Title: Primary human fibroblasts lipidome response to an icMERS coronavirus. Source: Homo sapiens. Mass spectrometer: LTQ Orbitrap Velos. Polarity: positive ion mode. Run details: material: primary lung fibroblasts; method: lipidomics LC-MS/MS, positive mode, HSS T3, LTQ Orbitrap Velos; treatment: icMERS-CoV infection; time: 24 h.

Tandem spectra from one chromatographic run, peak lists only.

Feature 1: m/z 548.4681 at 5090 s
[
178.9272[8]
305.2365[10]
306.1603[28]
418.4013[10]
463.3575[9]
471.5003[11]
475.5649[100]
487.7407[11]
488.4183[28]
489.3659[35]
490.5087[30]
504.3219[11]
505.8804[9]
513.3982[15]
530.5329[68]
531.4444[69]
538.8988[9]
539.9666[19]
]

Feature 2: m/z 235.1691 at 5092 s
[
118.0567[100]
179.0645[5]
193.0417[12]
207.1732[4]
217.1208[22]
]

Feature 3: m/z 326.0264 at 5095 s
[
183.1070[6]
265.2090[9]
266.0100[100]
267.0209[57]
268.0536[6]
282.2809[5]
283.1900[5]
284.2458[12]
290.2791[7]
308.3819[25]
309.3007[14]
]

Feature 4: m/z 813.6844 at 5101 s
[
183.9834[100]
728.6985[5]
753.8859[4]
754.8205[15]
755.7275[8]
772.0223[4]
795.8820[21]
]

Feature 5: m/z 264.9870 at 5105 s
[
221.9928[9]
222.9769[100]
223.9781[67]
224.9789[29]
264.9868[69]
]

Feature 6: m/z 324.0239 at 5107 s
[
178.9702[18]
179.9558[10]
210.1030[6]
239.1157[10]
263.0664[7]
263.9616[100]
264.9847[56]
266.0288[6]
277.1117[4]
278.2672[10]
280.0547[9]
281.0903[5]
282.1601[9]
288.3137[11]
295.9590[4]
305.2164[16]
306.3370[58]
307.1934[20]
]

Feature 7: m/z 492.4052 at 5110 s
[
334.0566[10]
378.3490[12]
405.1442[15]
407.1869[11]
408.0735[13]
430.3876[12]
432.1942[78]
433.3481[26]
434.2678[36]
435.8482[16]
447.3738[93]
448.8356[11]
451.1209[11]
456.7371[15]
463.2722[10]
474.4338[100]
475.3740[87]
483.5601[30]
]

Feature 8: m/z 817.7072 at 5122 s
[
184.0307[100]
185.0255[22]
186.0362[5]
758.6719[9]
799.2551[7]
799.9163[23]
800.6575[5]
]

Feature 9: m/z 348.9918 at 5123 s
[
103.9975[68]
109.1029[72]
216.2430[56]
228.1378[70]
271.9208[62]
274.1380[73]
288.9853[100]
]

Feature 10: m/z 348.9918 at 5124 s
[
106.9055[6]
126.0451[7]
179.0593[7]
195.1544[16]
250.0869[12]
259.1089[8]
261.1342[12]
262.9929[6]
266.1913[7]
267.2389[12]
289.0962[10]
291.1212[11]
293.2498[7]
303.2116[11]
307.1707[17]
313.0977[9]
331.3392[100]
340.2343[10]
]

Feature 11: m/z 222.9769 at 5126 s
[
113.0666[6]
137.1455[9]
159.1214[6]
161.1691[4]
163.1196[34]
167.0144[14]
177.0631[34]
180.1721[14]
181.1482[17]
182.0278[46]
187.2137[8]
194.2123[5]
204.1334[8]
205.2431[100]
207.0955[18]
213.1983[6]
]

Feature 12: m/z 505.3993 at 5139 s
[
243.2449[7]
267.2101[8]
315.2986[6]
343.1680[7]
391.3201[8]
414.4021[10]
420.5113[17]
428.4644[9]
429.3937[8]
444.8366[18]
445.5210[19]
447.3385[59]
461.3382[7]
467.4411[7]
487.4890[100]
488.4790[34]
496.8302[41]
497.7212[16]
]

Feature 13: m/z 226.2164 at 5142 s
[
100.1367[4]
140.0937[5]
148.1456[5]
166.1410[100]
167.2131[19]
181.1948[13]
184.1943[15]
185.0973[8]
193.2348[8]
198.2102[7]
208.2458[92]
209.1828[42]
210.1823[5]
]

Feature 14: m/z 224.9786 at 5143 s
[
105.0333[1]
108.9036[1]
138.0003[4]
162.0003[1]
164.9225[1]
166.9573[11]
166.9794[1]
179.0269[3]
183.1125[2]
184.9686[1]
196.9660[2]
207.1493[1]
207.9753[1]
224.9788[100]
]

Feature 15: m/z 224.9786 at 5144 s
[
123.1451[7]
137.1259[5]
165.1508[14]
167.2020[8]
168.1775[4]
169.1353[8]
179.0015[94]
182.0329[4]
183.1699[38]
183.9636[31]
197.0741[5]
206.0679[6]
207.1474[100]
208.1447[7]
]

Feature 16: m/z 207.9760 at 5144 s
[
99.9936[1]
148.1095[1]
166.0859[3]
166.1596[1]
177.1470[1]
190.1231[2]
191.1076[1]
203.0704[1]
207.9760[100]
]

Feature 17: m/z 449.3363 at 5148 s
[
85.1046[18]
86.0718[11]
141.0683[42]
142.0876[52]
179.0260[14]
289.1268[32]
290.1566[50]
291.1514[43]
308.0849[21]
309.3354[26]
389.2313[35]
389.9341[10]
391.2791[47]
393.3439[11]
405.1135[11]
431.2867[100]
432.2892[18]
433.2569[11]
]

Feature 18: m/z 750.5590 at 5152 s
[
184.0652[61]
185.0408[13]
185.9641[21]
320.1541[10]
364.2892[52]
387.3907[14]
390.3149[43]
495.4555[12]
507.5096[12]
609.6710[13]
626.7164[100]
663.4036[18]
665.7170[13]
690.6039[16]
694.6667[11]
707.8057[14]
732.6638[81]
733.6710[38]
]

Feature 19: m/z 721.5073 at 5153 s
[
184.0479[100]
184.9858[24]
399.2547[42]
563.5298[15]
568.5806[20]
574.5278[15]
580.6251[14]
597.5834[21]
607.0824[22]
636.8500[37]
660.4990[17]
661.4887[64]
662.3392[18]
667.9986[25]
678.5051[25]
686.3486[19]
703.6979[98]
704.6626[38]
]

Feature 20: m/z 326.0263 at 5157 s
[
223.9781[5]
224.9787[35]
266.0052[41]
266.9891[100]
]

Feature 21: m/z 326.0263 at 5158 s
[
182.0369[6]
265.0050[16]
265.9886[100]
267.0518[34]
268.0394[6]
307.3317[8]
308.3151[21]
309.2269[9]
]

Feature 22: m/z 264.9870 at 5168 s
[
221.9925[9]
222.9768[100]
223.9780[65]
224.9788[27]
264.9868[71]
]

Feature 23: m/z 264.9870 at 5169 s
[
132.1661[69]
133.0395[70]
134.0678[18]
135.0217[8]
137.1643[5]
151.0361[7]
175.0877[6]
181.0790[7]
193.1255[5]
205.0345[16]
206.1328[5]
207.1144[17]
208.1161[5]
219.0951[12]
223.1721[15]
229.1996[6]
246.2387[15]
247.1981[100]
]

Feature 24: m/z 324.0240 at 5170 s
[
125.0981[5]
154.0945[8]
165.1253[11]
179.0638[15]
180.1260[18]
181.0787[9]
182.1423[5]
212.2682[5]
235.2292[5]
263.9690[100]
265.0775[91]
266.1153[16]
267.3029[5]
278.2664[14]
282.1990[8]
296.2984[11]
306.2295[81]
307.2446[22]
]

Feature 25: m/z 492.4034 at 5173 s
[
175.0677[12]
270.2671[33]
386.3949[11]
388.7646[10]
405.2821[11]
407.1032[11]
418.3709[10]
432.1311[35]
433.3144[31]
434.3299[37]
435.3072[14]
436.3307[17]
447.4634[38]
451.1115[11]
456.4112[13]
474.3829[100]
475.3647[39]
483.7208[36]
]

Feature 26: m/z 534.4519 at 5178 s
[
123.1669[10]
259.1810[10]
371.1813[11]
439.3616[22]
447.2454[14]
449.3562[28]
450.2851[16]
471.4684[12]
474.3510[53]
475.4579[25]
476.3069[29]
498.5605[12]
499.4691[13]
515.9841[13]
516.5924[100]
517.5569[70]
518.5472[17]
525.1670[15]
]

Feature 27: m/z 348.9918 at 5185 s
[
122.0122[7]
151.0736[6]
179.1048[10]
195.0988[8]
205.2031[12]
235.1142[7]
237.1859[9]
249.1336[7]
264.1218[8]
266.9246[9]
287.1628[6]
290.2308[10]
291.1242[13]
307.2179[24]
321.2940[7]
330.4012[12]
331.2663[100]
332.2679[26]
]

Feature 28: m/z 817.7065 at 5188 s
[
183.9631[100]
184.9268[27]
185.9706[6]
758.7314[7]
759.8875[5]
799.8623[18]
800.7387[4]
]

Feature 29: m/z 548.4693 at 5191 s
[
306.0834[16]
418.1317[26]
419.1838[12]
447.3942[11]
460.4471[14]
463.0565[12]
467.2704[15]
471.4482[12]
474.7444[36]
475.5307[84]
488.4475[16]
489.3899[37]
490.4110[27]
491.4461[19]
513.4181[29]
530.4166[100]
531.5126[99]
540.0923[89]
]

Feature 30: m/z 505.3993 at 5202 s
[
237.0900[6]
245.1393[6]
262.2919[5]
355.1834[5]
412.0785[6]
420.1548[8]
421.0363[6]
431.5223[8]
438.0838[6]
444.5346[9]
445.3787[21]
446.3893[5]
447.2760[25]
460.2686[5]
469.4942[9]
487.4135[100]
488.4363[35]
497.1148[25]
]

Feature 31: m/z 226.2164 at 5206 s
[
72.1046[14]
86.1061[33]
123.1104[6]
140.1515[6]
152.0850[5]
153.1590[7]
166.0618[100]
167.0317[32]
168.0831[10]
179.0386[8]
180.0642[15]
181.0746[31]
184.0995[15]
185.1096[12]
191.1307[12]
208.0973[62]
209.1096[8]
226.2141[8]
]

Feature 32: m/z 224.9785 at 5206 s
[
105.0333[1]
108.9038[1]
138.0003[4]
156.0110[1]
162.0002[1]
164.9223[1]
166.9573[11]
166.9783[1]
179.0269[3]
180.0100[1]
183.1126[2]
184.9674[1]
196.9658[2]
207.9763[1]
224.9788[100]
]

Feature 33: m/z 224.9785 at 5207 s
[
137.1162[4]
163.1484[7]
165.1339[21]
168.1690[8]
169.0706[6]
179.0452[100]
183.0728[13]
184.0396[17]
189.1561[10]
197.1053[12]
207.1789[58]
]

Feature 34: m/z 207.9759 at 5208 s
[
166.0861[2]
166.9445[1]
190.1223[2]
190.1597[1]
196.9521[1]
207.9759[100]
]

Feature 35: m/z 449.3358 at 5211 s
[
141.1092[45]
142.1602[24]
143.1350[14]
289.3422[22]
290.2904[52]
291.2849[50]
305.2283[11]
308.2602[13]
309.2833[33]
389.3927[49]
390.6835[13]
391.3520[39]
392.2173[13]
395.2984[10]
405.3509[14]
431.4328[100]
432.4128[20]
433.2067[20]
]

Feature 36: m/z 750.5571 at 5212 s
[
184.0378[50]
185.0043[16]
185.9796[14]
364.2861[24]
387.4292[30]
390.3286[46]
392.2347[21]
538.4329[17]
626.6385[100]
665.1940[18]
665.9108[17]
668.4026[18]
690.6423[20]
691.5594[29]
732.4030[49]
733.0830[29]
733.6988[44]
741.3677[22]
]

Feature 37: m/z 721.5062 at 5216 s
[
184.0776[100]
185.0669[22]
489.1792[16]
521.5246[20]
538.5938[16]
573.5354[15]
579.7736[16]
595.6725[25]
597.7172[18]
634.5328[18]
643.4979[22]
660.6703[15]
661.6074[41]
662.9749[18]
665.7001[18]
702.9000[21]
703.7322[92]
704.7444[50]
]

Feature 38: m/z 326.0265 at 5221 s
[
184.1532[5]
211.2128[5]
251.2195[6]
265.9868[100]
267.0266[60]
268.3004[12]
280.2754[7]
281.2871[5]
284.2427[5]
298.3562[6]
307.3291[13]
308.3448[45]
309.3076[4]
]

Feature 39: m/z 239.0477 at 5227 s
[
89.0772[5]
133.0147[19]
151.1312[5]
179.0273[100]
181.0510[5]
193.1744[7]
196.1173[8]
197.0784[11]
203.1927[4]
221.2253[44]
]

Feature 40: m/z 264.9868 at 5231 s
[
221.9925[8]
222.9768[100]
223.9781[69]
224.9788[27]
264.9867[69]
]

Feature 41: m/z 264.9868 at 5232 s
[
132.0486[97]
133.0191[75]
134.1776[14]
163.0742[7]
167.1311[5]
168.0746[5]
180.9041[14]
191.1636[11]
201.2337[5]
204.1882[11]
205.1335[22]
207.0975[11]
221.1042[5]
229.2202[11]
237.2438[6]
246.2271[8]
247.1989[100]
248.0917[14]
]

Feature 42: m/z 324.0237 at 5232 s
[
222.9766[19]
264.0030[44]
264.9871[100]
]

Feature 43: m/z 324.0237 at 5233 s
[
135.1182[8]
179.0441[13]
180.0020[12]
197.0299[10]
210.1530[8]
245.2731[6]
263.9688[100]
265.0918[95]
266.1515[29]
267.1910[8]
270.1942[6]
271.1918[7]
280.2850[6]
281.2257[8]
289.1743[11]
305.2851[27]
306.3033[64]
307.2926[18]
]

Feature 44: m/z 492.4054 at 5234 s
[
191.0246[7]
270.2497[33]
390.6756[13]
404.2956[17]
405.9438[22]
407.2750[26]
410.4892[10]
418.1042[8]
432.3282[30]
433.4073[13]
434.2969[47]
435.4089[10]
447.4399[72]
456.4138[13]
457.3847[23]
474.4303[100]
475.4803[69]
483.8674[9]
]

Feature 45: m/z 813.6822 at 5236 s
[
184.0872[100]
571.7220[4]
728.5803[8]
753.7307[5]
754.8325[15]
755.5925[6]
795.7235[43]
796.7000[6]
]

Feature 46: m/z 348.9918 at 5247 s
[
92.8670[43]
117.0083[57]
124.0394[42]
142.0663[41]
155.1918[46]
205.8802[45]
205.9766[44]
250.8078[51]
288.9807[100]
]

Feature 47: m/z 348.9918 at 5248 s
[
123.0278[10]
166.0859[9]
171.0268[10]
181.0536[8]
191.1739[16]
199.0313[11]
209.0142[13]
225.2311[8]
243.2534[14]
264.2625[16]
275.1205[25]
288.0961[10]
288.9794[26]
291.1452[17]
316.9434[11]
321.1787[14]
330.2141[14]
331.3134[100]
]

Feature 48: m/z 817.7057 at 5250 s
[
183.9585[100]
184.9179[28]
186.0182[5]
757.5732[7]
758.6108[5]
799.7251[36]
800.6938[5]
]

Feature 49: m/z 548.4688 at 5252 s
[
265.2210[13]
305.2621[17]
306.3262[15]
377.8481[7]
461.0366[6]
463.2313[10]
464.2551[7]
474.6875[11]
475.5802[100]
488.2429[23]
489.4277[34]
491.4619[7]
503.8406[7]
504.8303[7]
529.8986[13]
530.5554[42]
531.5426[63]
540.1301[34]
]

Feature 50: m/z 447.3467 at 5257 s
[
85.0376[21]
99.0195[14]
141.0325[70]
149.0246[6]
289.0815[100]
307.1268[32]
431.0731[4]
]

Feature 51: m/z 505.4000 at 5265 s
[
281.1432[8]
316.8704[10]
374.2899[9]
388.2796[8]
417.2826[11]
419.9233[14]
429.4292[8]
445.4670[35]
446.3403[15]
447.3313[38]
458.0619[10]
469.4228[17]
470.3651[10]
477.5717[9]
487.4310[100]
488.3300[36]
496.0126[11]
497.0936[14]
]

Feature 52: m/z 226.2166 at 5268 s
[
86.0753[39]
94.0950[9]
136.1461[10]
140.1360[6]
141.1038[12]
151.9782[10]
163.0707[6]
166.1150[99]
167.2142[28]
168.1263[16]
169.1283[7]
180.0511[25]
181.0927[23]
184.1006[5]
193.1806[5]
197.8366[9]
208.2179[100]
209.1889[37]
]

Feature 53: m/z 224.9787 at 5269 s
[
105.0330[1]
108.9038[1]
138.0003[3]
138.9842[1]
162.0005[2]
164.9225[1]
166.9572[14]
166.9802[1]
179.0269[3]
183.1126[2]
196.9661[2]
207.1478[1]
207.9753[1]
224.9788[100]
]

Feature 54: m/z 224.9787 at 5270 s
[
108.1300[4]
123.9744[6]
125.0410[5]
151.1560[6]
165.0609[18]
168.1142[11]
179.0391[100]
182.1158[5]
183.1167[13]
184.0020[23]
189.1724[12]
196.0641[5]
197.1478[15]
206.1217[9]
207.1494[81]
]

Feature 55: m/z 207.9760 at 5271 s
[
113.8884[1]
148.1135[1]
166.0867[3]
186.7957[1]
190.1222[1]
190.1586[1]
196.9504[1]
207.9760[100]
]

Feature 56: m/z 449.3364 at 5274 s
[
85.1178[21]
141.0448[35]
142.1209[41]
143.0918[18]
289.3357[23]
291.1775[75]
308.2264[23]
309.2265[29]
364.8460[12]
375.1382[12]
376.2898[11]
389.0636[28]
390.0912[12]
391.2812[50]
405.3099[13]
407.3275[15]
431.3742[100]
432.3624[21]
]

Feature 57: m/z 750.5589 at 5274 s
[
136.1034[4]
139.0798[5]
184.0733[100]
185.0768[18]
186.0768[9]
202.9987[5]
207.1127[5]
266.7383[5]
270.7154[4]
326.2447[4]
381.2765[4]
409.8632[5]
413.4977[5]
626.5800[17]
671.5564[5]
716.7177[4]
]

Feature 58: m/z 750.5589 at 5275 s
[
184.0160[49]
361.4346[14]
364.3739[34]
387.4233[18]
390.4148[70]
465.4644[9]
494.5804[11]
609.9126[16]
626.7161[100]
648.5991[14]
649.6790[10]
663.8503[10]
665.2986[16]
690.4828[19]
692.7229[25]
707.7731[16]
732.8615[69]
733.9606[23]
]

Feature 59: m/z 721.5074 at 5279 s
[
184.0490[38]
519.4123[17]
575.5168[16]
591.4827[18]
595.5156[24]
597.6226[22]
598.7034[45]
633.6614[23]
636.4268[23]
660.9387[37]
661.6847[49]
662.7731[36]
663.7105[18]
676.1403[44]
679.6697[20]
703.5276[100]
704.3492[35]
704.9897[38]
]

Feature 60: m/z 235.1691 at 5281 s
[
118.0688[100]
177.1824[5]
179.1347[5]
193.1169[12]
217.2282[13]
]

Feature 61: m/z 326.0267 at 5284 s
[
247.2403[5]
265.0386[7]
266.0483[100]
267.0460[33]
267.9357[8]
284.2820[7]
307.3075[12]
308.3758[18]
309.3391[11]
]

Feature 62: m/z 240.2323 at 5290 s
[
100.0619[12]
156.1001[5]
179.0203[6]
180.0147[69]
180.9733[100]
181.9346[82]
182.9950[5]
198.0753[10]
199.0641[13]
204.1359[4]
206.1304[6]
208.1044[6]
212.0941[13]
212.7736[5]
222.1128[50]
223.1689[15]
]

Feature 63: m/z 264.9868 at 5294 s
[
221.9925[9]
222.9767[100]
223.9780[72]
224.9788[27]
264.9866[69]
]

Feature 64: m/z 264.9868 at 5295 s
[
111.0592[11]
132.0193[55]
133.0316[91]
134.0277[26]
137.0463[7]
148.1667[7]
149.0360[14]
151.0454[8]
181.1082[7]
191.1315[8]
204.9610[10]
206.9809[9]
209.1884[12]
219.2499[8]
223.2258[18]
229.2500[7]
247.2163[100]
248.0728[7]
]

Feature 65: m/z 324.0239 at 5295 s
[
222.9766[17]
264.0028[42]
264.9869[100]
]

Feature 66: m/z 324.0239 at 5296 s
[
179.0064[19]
180.0361[15]
181.1114[9]
184.1867[8]
195.2298[7]
218.0945[7]
221.2274[8]
250.1859[6]
264.0686[74]
265.0362[100]
266.0755[18]
278.1954[7]
280.2721[13]
281.2252[7]
282.1534[13]
305.3565[41]
306.3687[46]
307.3322[15]
]

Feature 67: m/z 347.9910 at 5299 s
[
154.0444[37]
162.0179[32]
168.0547[18]
176.0703[15]
189.0010[16]
214.1337[22]
217.0367[23]
224.2780[30]
244.1984[33]
288.0418[49]
289.9356[18]
292.2413[17]
302.2288[35]
304.3087[30]
306.1962[27]
329.3716[17]
330.2980[100]
331.2188[55]
]

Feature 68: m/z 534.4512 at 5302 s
[
446.4417[20]
447.4334[18]
449.1091[31]
450.2131[10]
452.7820[19]
453.5086[14]
473.6546[21]
474.4432[55]
475.3567[27]
476.3701[46]
477.3579[23]
478.4109[10]
498.5717[18]
500.4676[13]
516.5193[88]
517.4906[100]
518.4257[18]
525.7626[17]
]

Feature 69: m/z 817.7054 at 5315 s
[
184.0249[100]
185.0633[18]
186.1453[7]
758.8788[10]
799.8973[23]
]

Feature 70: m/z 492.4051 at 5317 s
[
209.0724[15]
270.2545[35]
276.2277[9]
329.2896[13]
365.2990[12]
405.3688[12]
407.1576[26]
432.0113[27]
433.3152[40]
434.3315[56]
435.2305[9]
447.3126[86]
448.3773[12]
450.3047[11]
456.5092[11]
474.3752[100]
475.2751[60]
484.3339[10]
]

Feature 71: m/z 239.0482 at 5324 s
[
89.0856[9]
132.9797[18]
137.0429[6]
178.9761[100]
179.9735[5]
181.0369[20]
196.1164[5]
196.9648[17]
203.1569[9]
221.1756[43]
]

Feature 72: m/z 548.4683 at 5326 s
[
305.2042[15]
306.1372[15]
348.3814[14]
362.2585[10]
417.3663[10]
418.2581[18]
419.2518[11]
463.3035[18]
475.4009[100]
487.8358[22]
488.7761[13]
489.3801[26]
490.4459[21]
491.2831[21]
503.5157[11]
530.4568[54]
531.4031[93]
539.7857[36]
]

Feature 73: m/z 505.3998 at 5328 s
[
209.1954[7]
235.1231[7]
317.2961[11]
341.2022[8]
373.1303[8]
377.1888[7]
431.4052[11]
445.3448[31]
447.3770[42]
448.4977[7]
461.5077[6]
469.4256[16]
471.3636[8]
477.5712[19]
487.4635[100]
488.4061[17]
495.7349[7]
497.3149[41]
]

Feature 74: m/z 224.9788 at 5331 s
[
105.0334[1]
108.9039[1]
138.0004[3]
162.0002[2]
164.9226[1]
166.9573[14]
179.0269[3]
183.1126[2]
184.9679[1]
196.9662[2]
207.1495[1]
207.9769[1]
224.9788[100]
]
